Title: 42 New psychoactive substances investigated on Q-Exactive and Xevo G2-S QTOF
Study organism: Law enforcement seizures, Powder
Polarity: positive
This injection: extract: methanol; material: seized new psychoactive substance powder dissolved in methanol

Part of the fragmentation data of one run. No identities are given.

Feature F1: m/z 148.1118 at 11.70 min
64.928 21
105.955 6
123.965 100
124.969 3
135.106 2
148.112 34

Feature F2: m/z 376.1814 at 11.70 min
74.098 4
89.061 2
129.989 3
145.040 77
146.045 8
151.098 3
163.050 100
164.055 4
288.118 4
376.182 54

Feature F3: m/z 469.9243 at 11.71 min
75.998 4
89.060 69
90.977 59
92.120 5
98.912 5
129.960 5
129.988 100
133.088 48
137.044 5
148.935 5
158.966 24
160.954 4
165.893 4
197.978 17
226.934 6
226.955 24
239.149 75
239.788 5
240.155 7
244.953 5
265.962 54

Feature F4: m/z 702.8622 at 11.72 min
64.932 4
90.977 100
106.048 4
158.966 61
191.841 4
225.901 4
226.952 79
362.932 23
430.920 10
575.883 5

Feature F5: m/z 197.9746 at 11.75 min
62.983 9
74.097 32
90.977 100
100.076 11
129.989 6

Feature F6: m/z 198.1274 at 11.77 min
62.983 10
74.097 26
90.977 100
100.076 7
129.989 5
198.128 71

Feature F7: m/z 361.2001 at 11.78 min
90.977 100
147.083 3
158.964 33
184.891 4
197.081 17
226.952 26
361.206 3

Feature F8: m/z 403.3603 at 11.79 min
57.071 3
62.983 8
71.087 3
74.098 3
90.977 39
92.115 3
92.120 2
129.988 32
158.966 17
197.978 2
226.952 15
265.966 7
283.235 5
283.263 100
284.267 29
403.362 13

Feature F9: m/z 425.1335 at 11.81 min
83.916 6
89.060 100
133.087 42
195.123 67
196.129 8
259.869 7
283.179 28
330.944 7
357.147 60
358.156 9
379.817 6
383.735 7
398.742 7

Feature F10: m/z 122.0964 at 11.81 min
83.061 1
122.097 100

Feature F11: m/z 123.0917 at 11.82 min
83.061 15
123.093 100

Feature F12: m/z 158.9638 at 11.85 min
72.082 18
90.977 100
92.118 7

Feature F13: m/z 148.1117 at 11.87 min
64.928 19
105.954 4
123.965 100
124.970 3
135.106 4
148.112 40

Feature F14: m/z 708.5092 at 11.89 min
57.071 20
92.114 9
92.120 10
327.078 50
383.140 48
384.148 7
387.761 5
439.205 50
440.211 10
495.265 100
496.269 35
530.476 5
551.339 31
607.406 29
608.407 8
622.265 6
663.466 22
664.469 24
692.634 5

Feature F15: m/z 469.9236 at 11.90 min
71.051 5
89.061 65
90.977 63
92.118 23
120.082 5
129.989 100
133.088 34
158.965 12
197.977 12
205.244 6
226.955 25
239.150 14
265.963 56
279.777 6
283.180 8

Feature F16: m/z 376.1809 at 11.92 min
69.071 22
145.039 38
146.043 3
163.050 19
177.045 21
178.049 2
185.107 3
213.102 49
214.105 8
231.112 7
233.108 26
234.111 4
251.118 100
252.122 16
376.181 7

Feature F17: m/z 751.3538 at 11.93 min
69.071 16
145.039 26
146.043 2
163.050 12
177.046 17
185.107 2
213.102 47
214.105 6
231.112 5
233.108 55
234.111 7
251.119 100
252.122 14
376.181 43
377.185 12

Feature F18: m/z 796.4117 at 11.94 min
69.071 12
145.040 16
163.050 8
177.046 12
213.102 37
214.106 4
231.113 5
233.108 58
234.112 8
251.119 100
252.122 12
376.182 67
377.185 17

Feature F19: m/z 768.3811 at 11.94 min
69.071 13
145.040 18
163.050 8
177.046 14
213.102 39
214.106 5
231.113 4
233.086 3
233.108 58
234.112 8
251.083 2
251.095 5
251.119 100
252.122 13
376.137 3
376.182 58
377.185 15

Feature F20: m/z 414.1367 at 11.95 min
92.117 11
117.076 7
157.918 7
414.137 100

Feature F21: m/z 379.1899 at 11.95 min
69.071 28
70.074 9
145.040 48
146.043 26
163.050 17
164.054 11
177.046 22
178.049 14
213.102 36
214.106 53
215.109 8
231.113 4
232.116 5
233.108 37
234.112 54
235.115 10
251.095 4
251.119 68
252.097 4
252.122 100
253.125 19
377.185 16

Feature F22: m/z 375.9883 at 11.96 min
69.071 21
145.040 40
146.045 3
163.050 13
177.046 21
213.102 49
214.106 8
231.117 5
233.108 62
234.112 11
251.083 4
251.095 5
251.119 100
252.122 17

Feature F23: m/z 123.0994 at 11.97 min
83.061 36
123.101 100

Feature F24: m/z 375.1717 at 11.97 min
69.071 16
145.040 21
163.050 6
177.046 14
213.102 45
214.106 3
231.113 4
233.076 2
233.086 3
233.109 63
234.112 6
251.083 3
251.095 5
251.119 100
252.123 8

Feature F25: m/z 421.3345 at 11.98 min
69.071 9
145.040 12
177.049 13
213.102 37
214.109 5
233.108 67
234.112 9
251.095 5
251.119 100
252.122 17
376.182 51
377.185 16

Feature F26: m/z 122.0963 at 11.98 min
83.062 1
122.097 100

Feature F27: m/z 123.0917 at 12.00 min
83.061 19
123.093 100

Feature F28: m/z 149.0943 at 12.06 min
66.035 2
67.030 100
68.033 3
68.050 3
107.061 7
108.069 26
109.078 3
149.095 4

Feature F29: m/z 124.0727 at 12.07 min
81.046 4
82.053 100
83.057 5
83.061 41
122.073 6

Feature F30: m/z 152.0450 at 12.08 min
60.045 5
67.030 4
69.046 5
69.993 10
82.053 4
83.061 7
84.069 4
93.045 3
94.053 6
110.072 58
111.056 5
111.079 100
112.051 3
112.063 4
112.087 4
124.087 16
134.071 6
135.079 8
136.087 4
138.066 6
150.066 7
152.046 14

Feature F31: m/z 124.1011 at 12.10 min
82.053 100
83.057 5
83.062 24
84.057 3

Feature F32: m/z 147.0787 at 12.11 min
66.035 3
67.030 100
68.050 3
105.045 5
107.061 7
108.069 36
123.965 3
147.079 8

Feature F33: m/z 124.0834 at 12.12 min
82.053 75
83.056 4
83.061 15
84.056 4
124.087 100

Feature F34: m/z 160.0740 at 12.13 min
66.035 4
68.050 31
79.030 48
93.045 27
95.061 3
118.040 2
120.056 100
121.065 11
134.072 3
138.066 7
160.074 3

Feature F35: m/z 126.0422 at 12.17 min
82.054 4
83.052 3
83.057 9
83.062 20
84.056 37
124.087 100

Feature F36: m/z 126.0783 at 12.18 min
82.054 4
83.057 9
83.062 27
84.056 54
124.087 100

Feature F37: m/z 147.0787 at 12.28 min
66.035 3
67.030 100
105.045 6
107.061 7
108.069 24
147.079 13

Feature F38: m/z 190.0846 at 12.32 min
67.030 28
80.038 2
81.046 3
95.062 2
107.062 8
108.057 8
109.041 2
120.057 4
121.064 22
123.057 3
132.057 3
141.067 7
147.069 8
148.064 2
148.076 7
148.089 16
149.059 2
149.082 100
150.088 3
173.084 3
175.100 2

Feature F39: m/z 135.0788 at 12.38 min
52.019 3
54.035 5
67.030 3
67.043 4
68.038 4
68.051 3
82.054 3
83.025 4
84.032 10
93.045 100
94.053 99
95.061 20
108.070 3
120.057 3
135.079 92

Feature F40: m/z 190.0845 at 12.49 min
66.035 3
67.030 32
80.038 4
80.051 3
81.046 4
95.061 3
107.062 9
108.056 16
120.057 12
121.064 20
122.073 3
123.057 9
132.057 6
141.068 12
147.068 12
148.064 9
148.076 13
148.088 8
149.059 3
149.082 100
150.088 4
173.084 3
